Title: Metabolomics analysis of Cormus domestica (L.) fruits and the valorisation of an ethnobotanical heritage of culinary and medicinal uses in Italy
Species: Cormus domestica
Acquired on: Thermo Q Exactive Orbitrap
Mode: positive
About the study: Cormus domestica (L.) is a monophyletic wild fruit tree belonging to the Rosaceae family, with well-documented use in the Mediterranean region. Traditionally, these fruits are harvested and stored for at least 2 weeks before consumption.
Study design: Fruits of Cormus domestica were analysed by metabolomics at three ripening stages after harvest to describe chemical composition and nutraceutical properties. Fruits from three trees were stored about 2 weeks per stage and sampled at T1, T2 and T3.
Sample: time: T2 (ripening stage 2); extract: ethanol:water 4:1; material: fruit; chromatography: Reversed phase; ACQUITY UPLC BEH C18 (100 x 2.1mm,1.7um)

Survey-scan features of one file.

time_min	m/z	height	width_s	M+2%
8.48	320.295	2.3e7	3	3
8.51	116.986	4.0e7	5	-
8.54	116.986	4.0e7	1	-
8.64	116.986	4.1e7	7	-
8.66	239.162	4.2e7	4	1
8.70	116.986	4.4e7	1	-
8.73	116.986	4.2e7	7	-
8.75	214.253	5.6e7	3	1
8.77	437.193	1.4e8	3	4
8.77	149.096	3.2e7	3	-
8.77	851.397	1.4e7	3	17
8.77	415.212	6.0e7	3	4
8.77	432.238	5.6e7	3	5
8.78	453.167	1.7e7	4	-
8.83	200.237	4.7e7	3	1
8.85	116.986	4.5e7	4	-
8.86	203.052	4.6e7	200	-
8.86	282.279	1.8e7	5	-
8.87	230.248	4.5e8	3	1
8.87	459.488	2.2e7	3	5
8.89	320.295	2.7e7	3	2
8.94	116.986	4.5e7	4	-
9.00	437.193	2.2e7	3	4
9.06	116.986	4.7e7	8	-
9.08	304.299	2.1e9	3	2
9.08	320.294	1.5e7	3	4
9.08	91.054	1.3e7	3	-
9.10	511.339	3.1e7	3	6
9.10	489.357	1.1e7	3	7
9.15	235.169	2.0e7	3	-
9.15	116.986	4.7e7	4	-
9.19	511.339	1.2e7	3	6
9.27	511.339	1.2e7	3	6
9.30	116.986	4.9e7	5	-
9.35	365.136	1.6e7	4	3
9.38	289.177	1.6e7	3	-
9.38	249.185	1.5e7	3	-
9.39	116.986	4.8e7	4	-
9.43	242.284	2.0e7	3	1
9.45	301.141	1.5e8	2	2
9.45	279.159	5.6e7	2	1
9.45	149.023	2.3e7	2	-
9.46	345.203	1.5e7	2	3
9.47	316.284	1.4e7	3	2
9.48	228.268	1.5e7	3	-
9.49	289.154	1.9e7	3	-
9.49	267.172	1.3e7	3	-
9.50	258.279	2.7e8	3	1
9.52	279.159	9.9e7	2	1
9.52	205.086	1.9e7	2	-
9.52	163.039	1.5e7	3	-
9.52	579.292	1.3e7	2	8
9.52	181.049	1.3e7	3	-
9.53	301.141	2.5e8	3	2
9.53	149.023	5.5e7	2	-
9.54	316.284	3.1e7	3	3
9.54	273.182	1.2e7	3	-
9.58	116.986	5.2e7	11	-
9.60	383.204	3.3e7	3	3
9.60	295.167	1.2e7	3	-
9.62	116.986	5.3e7	6	-
9.63	332.331	7.7e8	3	3
9.75	318.300	3.2e7	3	2
9.76	295.188	5.3e7	2	2
9.76	273.206	2.5e7	2	-
9.77	326.378	6.9e7	3	3
9.81	309.204	4.5e7	2	2
9.82	226.216	3.4e7	2	1
9.82	248.198	3.4e7	2	-
9.83	295.188	2.0e7	3	-
9.84	116.986	5.5e7	22	-
9.85	284.331	1.8e8	3	2
9.88	317.209	2.7e7	2	2
9.89	425.214	3.3e7	2	3
9.91	361.235	1.2e8	2	3
9.91	356.279	2.2e7	2	2
9.92	405.261	3.2e8	2	3
9.92	400.305	4.3e7	2	4
9.93	383.279	2.6e7	2	3
9.94	449.287	4.1e8	2	4
9.94	444.332	9.5e7	2	5
9.94	427.305	3.7e7	3	5
9.95	493.313	4.1e8	2	5
9.95	488.358	1.4e8	2	5
9.95	532.384	2.1e8	2	6
9.95	471.331	4.9e7	2	5
9.96	537.340	3.8e8	3	6
9.96	581.366	3.2e8	2	7
9.96	515.357	5.6e7	2	7
9.97	576.410	1.8e8	3	7
9.97	559.383	5.0e7	2	7
9.97	625.392	2.4e8	3	8
9.97	620.436	1.5e8	2	8
9.97	603.409	4.7e7	2	7
9.97	321.182	1.1e7	2	-
9.98	669.418	1.9e8	2	9
9.98	664.462	1.1e8	2	9
9.98	647.435	3.3e7	2	11
9.98	713.444	1.1e8	3	11
9.98	708.488	7.3e7	2	11
